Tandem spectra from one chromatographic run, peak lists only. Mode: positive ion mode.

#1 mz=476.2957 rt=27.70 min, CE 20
361.277 100

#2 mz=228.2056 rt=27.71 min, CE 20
67.058 54
69.073 30
81.074 49
83.089 36
95.089 100
97.105 35
109.106 61
175.154 32

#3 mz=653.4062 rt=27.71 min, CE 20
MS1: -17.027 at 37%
311.207 42
323.206 31
325.187 38
327.204 32
635.383 92
636.384 63
637.397 100
638.402 36
651.377 73

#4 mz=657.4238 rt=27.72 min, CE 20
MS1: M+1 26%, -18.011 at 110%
311.207 39
327.201 38
329.217 36
637.400 46
638.398 57
639.413 49
641.438 41
655.414 100
657.422 89

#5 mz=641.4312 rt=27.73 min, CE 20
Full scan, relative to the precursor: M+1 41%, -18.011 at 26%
311.208 5
313.222 5
329.217 9
331.232 8
569.369 5
621.408 8
622.407 7
623.415 7
638.405 4
639.414 23
641.429 100

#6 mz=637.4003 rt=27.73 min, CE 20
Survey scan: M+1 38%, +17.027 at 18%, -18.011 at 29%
311.207 27
323.208 24
325.186 13
327.203 24
619.389 23
620.391 17
621.407 44
622.408 23
635.387 73
637.399 100

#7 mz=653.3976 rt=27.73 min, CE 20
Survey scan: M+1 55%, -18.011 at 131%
311.207 36
325.189 28
635.383 87
636.384 50
637.397 66
638.398 27
639.417 26
651.376 97
653.396 100

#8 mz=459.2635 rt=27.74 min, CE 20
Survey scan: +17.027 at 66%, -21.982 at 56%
459.299 100

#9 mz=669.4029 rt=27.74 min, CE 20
653.394 100
655.412 85

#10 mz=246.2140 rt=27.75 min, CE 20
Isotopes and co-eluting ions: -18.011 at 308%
246.213 100

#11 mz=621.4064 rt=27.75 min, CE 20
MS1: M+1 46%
309.192 4
311.208 19
312.209 3
313.222 4
323.208 6
361.226 6
619.388 13
621.405 100

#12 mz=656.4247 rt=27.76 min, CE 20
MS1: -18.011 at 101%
311.210 42
329.218 31
637.401 100
638.404 42
639.418 70
641.430 45
653.390 33
654.397 55

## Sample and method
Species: Homo sapiens
Mass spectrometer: Bruker Impact II QqTOF
Sample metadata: material: serum; method: HILIC; SeQuant ZIC-pHILIC Column; Bruker Impact II QqTOF; clinical group: compensated NAFLD-related cirrhosis; chromatography: HILIC; SeQuant ZIC-pHILIC Column
Study: Cirrhosis-related metabolomics study
